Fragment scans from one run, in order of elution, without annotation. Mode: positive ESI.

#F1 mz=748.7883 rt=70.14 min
[
95.0854:4
97.1005:3
99.0805:4
109.1004:5
111.1164:3
121.1007:2
123.1164:6
130.0859:2
133.0780:1
149.1335:1
154.1676:1
182.8979:1
184.0728:100
185.0770:2
234.0360:1
253.0125:1
276.8748:1
343.6567:1
359.0416:1
385.2712:2
471.0979:1
484.0552:1
600.2128:1
635.6758:1
674.7504:4
677.6904:1
730.7811:3
]

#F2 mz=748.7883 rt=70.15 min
[
167.1633:1
184.1054:6
364.3105:5
385.3387:1
464.6541:1
492.7003:2
591.6021:1
607.7451:2
650.7568:1
655.8701:2
669.7037:1
674.9584:7
688.8473:2
690.8315:1
692.7319:1
695.9136:12
713.1193:6
713.8750:100
714.9138:4
730.1476:4
730.9022:23
731.8816:32
]

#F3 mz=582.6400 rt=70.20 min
[
563.9050:55
564.8155:3
582.6344:100
]

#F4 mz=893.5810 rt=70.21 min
[
277.2769:1
319.3540:1
333.4128:2
340.0587:11
361.4132:2
403.4905:2
405.3863:1
417.4903:1
445.4214:2
499.9851:1
501.5904:84
502.2500:2
518.9709:7
519.6017:100
520.4832:1
565.6636:1
580.7861:4
622.6443:2
623.6284:1
626.7582:1
636.5851:2
639.4666:1
808.7660:1
821.7395:1
833.7804:2
837.9722:2
849.9033:1
858.0773:2
858.9171:2
874.9807:10
875.9049:15
876.6821:12
]

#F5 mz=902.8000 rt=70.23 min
[
339.3460:1
340.3599:1
577.6659:1
578.6791:2
579.6300:1
599.6547:1
600.7078:1
601.7014:27
602.6831:90
603.6376:100
604.6332:41
605.6410:38
619.6354:1
628.5657:1
629.6302:1
630.6580:2
631.6407:2
647.6552:1
866.9724:1
867.9083:10
884.3071:3
885.1858:17
885.9122:81
886.6971:3
]

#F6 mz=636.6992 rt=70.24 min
[
300.3361:100
300.9753:7
357.3566:5
590.7526:6
618.8183:100
619.7645:10
]

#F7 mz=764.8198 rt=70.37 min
[
183.9891:3
185.1000:2
207.2522:2
217.1198:2
378.3361:4
387.3937:2
395.4787:2
501.7206:2
579.6919:3
622.9084:2
623.6182:13
662.9320:2
666.7540:3
688.7867:6
689.8286:6
692.9346:3
704.1086:2
704.7350:4
705.5876:3
706.7726:3
707.9515:2
708.8613:5
709.7288:4
712.0099:16
718.9552:2
719.9994:2
722.9065:2
728.9851:4
729.9589:51
730.8075:2
737.0575:2
745.7784:6
746.9174:94
747.8829:100
748.5704:6
755.7371:2
]

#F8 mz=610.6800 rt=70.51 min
[
591.9649:100
592.8923:6
]

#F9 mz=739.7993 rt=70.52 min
[
132.1381:19
296.3304:2
352.3931:1
590.6588:2
608.6688:100
609.6735:14
]

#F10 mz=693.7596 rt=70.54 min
[
139.1322:1
153.1945:2
167.1855:2
171.1443:2
181.0968:1
203.1914:3
219.1815:2
239.2981:1
282.1215:1
324.3937:1
327.3946:1
328.3939:6
370.4215:3
371.4522:2
434.6888:1
437.4420:2
505.5680:2
564.8193:2
578.6993:3
591.6989:2
597.7842:1
604.9984:2
617.6578:1
622.8579:3
623.9130:2
633.7420:6
635.7396:2
637.8491:1
638.7489:1
647.8376:6
648.9733:1
658.7905:2
665.8414:2
675.0272:12
675.9714:35
676.8438:100
]

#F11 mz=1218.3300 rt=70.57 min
[
296.3301:2
297.3329:1
352.3922:2
353.3960:2
591.6608:2
608.6686:50
609.6725:100
610.6760:50
]

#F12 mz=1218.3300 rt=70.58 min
[
591.8086:1
608.9368:57
609.8444:100
610.7567:49
611.5084:3
]

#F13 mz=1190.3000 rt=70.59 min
[
296.3300:3
297.3337:3
324.3613:1
352.3936:3
353.3937:2
563.6314:2
580.6375:53
581.6405:96
582.6442:45
591.6592:2
608.6684:47
609.6722:100
610.6757:50
]

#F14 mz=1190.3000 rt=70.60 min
[
563.8442:1
580.7773:49
581.7581:94
582.7273:47
583.6290:1
608.7997:48
609.7677:100
610.7369:55
611.6279:1
]

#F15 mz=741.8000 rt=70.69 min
[
132.1380:18
133.1412:6
608.6697:5
609.6725:34
610.6758:100
]

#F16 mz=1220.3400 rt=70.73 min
[
296.3312:2
297.3331:3
352.3919:1
353.3966:2
592.6634:2
593.6683:1
608.6688:16
609.6719:67
610.6754:100
611.6786:66
612.6818:16
]

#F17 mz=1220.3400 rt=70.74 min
[
592.7421:1
608.8464:17
609.8256:67
610.7865:100
611.7567:68
612.7524:18
]

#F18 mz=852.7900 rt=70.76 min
[
523.6169:2
524.6289:2
525.6447:2
549.6821:2
550.6708:8
551.6906:24
552.6837:53
553.6363:53
554.5242:1
577.7003:23
578.6763:82
579.6292:100
580.6228:6
581.6533:5
605.7089:1
606.6758:4
607.6790:7
835.0144:3
835.9236:14
]

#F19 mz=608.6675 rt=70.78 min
[
296.3965:19
352.4964:25
590.8372:100
591.8127:24
]

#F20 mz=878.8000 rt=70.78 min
[
549.5642:2
550.5922:4
551.6095:4
576.7553:5
577.6505:34
578.6339:99
579.5979:100
580.3135:5
581.5864:1
603.6722:11
604.6310:38
605.6201:49
606.6094:8
607.6418:10
632.6541:3
633.6689:4
843.8757:2
860.3145:1
861.1799:6
861.9084:27
]

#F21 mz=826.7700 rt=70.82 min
[
523.5712:4
524.5771:11
525.5680:11
538.6193:1
539.6609:1
551.6740:27
552.6444:91
553.5715:100
554.3338:4
567.5930:1
579.5996:2
580.6285:8
581.6180:10
808.0819:1
808.9490:3
]

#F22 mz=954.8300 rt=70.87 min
[
313.2972:3
314.2738:2
340.3491:1
341.3657:2
370.3572:1
577.6061:2
578.6729:5
579.6520:3
603.7396:2
604.7209:3
605.6897:13
606.6928:28
607.6906:21
625.6622:2
626.6765:3
627.6682:3
631.7258:2
632.7735:3
633.7133:2
635.7861:2
651.6721:5
652.6907:17
653.6851:20
654.6868:16
655.6863:15
660.7457:2
661.7540:3
679.7170:2
680.7013:5
681.7113:5
918.9879:2
919.9845:6
936.3036:6
937.0505:36
937.9626:100
938.7521:3
]

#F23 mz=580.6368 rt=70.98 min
[
268.3234:7
562.7748:100
563.7714:38
]

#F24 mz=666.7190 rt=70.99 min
[
164.0037:10
196.9937:10
282.3139:13
310.3452:25
311.2942:63
311.3492:18
338.3761:33
339.3810:23
352.3937:18
353.3973:37
356.3876:64
357.3900:100
358.3456:10
358.3932:41
372.3673:10
397.4164:9
453.5406:10
454.7866:9
497.2710:14
533.1464:12
554.3390:12
624.2167:12
640.7596:10
647.7289:15
]

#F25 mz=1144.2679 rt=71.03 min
[
387.1650:15
582.4918:8
583.6721:15
608.8171:13
639.4837:10
665.7314:7
697.5535:8
787.7705:8
797.9819:7
822.4753:9
827.9077:8
876.8730:7
890.1757:7
891.5898:76
892.7129:80
954.2213:11
1012.0392:16
1031.7966:9
1042.2719:9
1052.3374:8
1082.0811:9
1084.1729:28
1085.1742:19
1086.3171:10
1088.2444:12
1096.4890:9
1099.2588:9
1100.0856:9
1102.1522:10
1107.9518:11
1108.9044:8
1112.2217:10
1115.9302:14
1126.1896:100
1127.5293:20
1132.9646:9
]

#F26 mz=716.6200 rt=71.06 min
[
193.1833:1
369.3632:46
370.3802:100
371.3795:65
378.4291:1
392.4637:7
434.6517:2
435.4871:1
448.5486:4
463.4370:2
503.4143:1
519.8987:1
561.7637:2
575.6218:5
576.6920:1
589.5687:2
609.4744:2
617.8024:1
618.8788:2
631.9053:2
640.9607:1
641.9974:2
656.8109:2
657.9520:2
658.6251:5
659.5925:2
669.7583:2
680.7532:2
681.7001:3
683.8522:2
684.9369:2
686.9032:2
688.8867:2
697.8163:18
698.8171:29
699.7480:43
]

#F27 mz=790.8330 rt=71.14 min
[
95.0853:3
97.1013:2
109.1009:2
123.1164:2
124.9994:2
184.0728:100
185.0764:14
186.0771:5
608.6656:2
716.8057:5
772.8212:3
]

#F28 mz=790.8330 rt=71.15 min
[
184.0235:4
605.6169:27
649.6320:3
716.9104:5
730.8925:1
737.9058:10
755.8650:100
756.7037:3
772.0830:4
772.9799:15
773.9114:27
]

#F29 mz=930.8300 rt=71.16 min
[
552.6503:1
574.6237:1
577.7170:2
578.6232:5
579.7347:4
580.7719:3
581.6583:2
599.6733:1
600.6122:3
601.6098:6
602.7058:5
603.7037:6
604.6805:3
605.6624:9
606.6697:18
607.6587:16
627.6994:5
628.6691:19
629.6591:25
630.6498:23
631.6636:23
632.6724:8
633.6888:8
655.7444:2
656.6732:8
657.6798:8
658.6891:2
659.7649:2
660.8292:2
661.7903:2
894.9778:3
895.9503:16
912.0398:3
913.0487:23
913.9548:100
914.8856:2
]

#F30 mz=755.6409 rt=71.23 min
[
191.2011:1
433.5249:1
461.5634:1
485.5386:1
488.5330:7
489.5621:3
502.5115:1
503.5796:1
608.7590:12
609.7781:61
610.7860:100
614.6926:1
623.8286:2
624.9163:3
631.7340:1
641.7687:1
643.8047:1
670.7397:1
695.5321:2
696.7653:1
697.8441:4
698.8898:1
699.7448:2
709.9911:1
711.8833:1
719.9341:1
723.1064:1
723.9681:2
727.8268:1
736.8521:6
737.8674:37
738.9097:4
]

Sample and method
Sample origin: Homo sapiens
Instrument: LTQ Orbitrap Velos
Sample: treatment: mock infection (control); material: primary lung fibroblasts; method: lipidomics LC-MS/MS, HSST3 column, positive mode; time: 0 h
Study: Primary human fibroblasts Lipidome response to an icMERS coronavirus (GNPS)
Keywords: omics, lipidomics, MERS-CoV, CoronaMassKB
